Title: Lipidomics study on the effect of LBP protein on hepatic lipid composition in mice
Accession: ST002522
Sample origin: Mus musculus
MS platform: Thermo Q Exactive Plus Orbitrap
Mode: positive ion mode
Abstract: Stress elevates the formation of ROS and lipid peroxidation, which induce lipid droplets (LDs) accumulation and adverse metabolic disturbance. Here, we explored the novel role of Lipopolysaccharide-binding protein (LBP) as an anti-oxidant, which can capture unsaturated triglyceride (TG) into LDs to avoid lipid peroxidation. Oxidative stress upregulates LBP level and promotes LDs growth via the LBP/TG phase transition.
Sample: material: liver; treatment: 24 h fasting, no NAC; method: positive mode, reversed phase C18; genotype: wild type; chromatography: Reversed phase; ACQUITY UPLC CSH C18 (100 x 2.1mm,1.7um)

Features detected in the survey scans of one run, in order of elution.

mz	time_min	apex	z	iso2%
1068.9883	17.37	2.5e6	1	-
1013.9261	17.37	2.0e6	-	-
233.4629	17.37	1.8e6	-	-
233.2194	17.37	1.7e6	-	-
239.7160	17.37	1.6e6	-	-
864.7953	17.37	1.3e6	1	-
226.9660	17.37	1.1e6	-	-
239.9670	17.37	1.1e6	-	-
1186.9988	17.37	9.8e5	-	-
990.9394	17.39	1.4e7	1	25
1181.0393	17.39	1.3e7	1	45
976.9257	17.39	1.0e7	1	26
964.9225	17.39	8.7e6	1	-
1010.9081	17.39	6.8e6	1	-
950.9073	17.39	6.4e6	1	-
607.5658	17.39	4.6e6	1	-
911.7991	17.39	4.1e6	1	-
226.7081	17.39	3.9e6	-	-
226.9590	17.39	2.6e6	-	-
850.8220	17.39	2.2e6	-	-
1239.1176	17.39	2.1e6	1	-
220.2042	17.39	2.1e6	-	-
885.7832	17.39	2.1e6	-	-
226.7153	17.39	2.0e6	-	-
1225.1015	17.39	1.6e6	1	-
1363.2366	17.41	5.2e6	1	45
1207.0522	17.41	2.7e6	1	-
1060.0016	17.41	2.0e6	-	-
1058.9981	17.41	1.9e6	-	-
1159.9786	17.41	1.6e6	1	45
887.7861	17.41	1.1e6	-	-
369.3507	17.43	1.2e7	1	-
966.8847	17.43	7.6e6	1	-
808.8089	17.43	5.0e6	1	-
963.8363	17.43	2.7e6	-	-
791.7841	17.43	2.6e6	-	-
890.8068	17.43	1.7e6	-	-
941.8708	17.45	9.5e6	-	-
1034.9107	17.45	2.5e6	1	-
989.8506	17.45	1.1e6	-	-
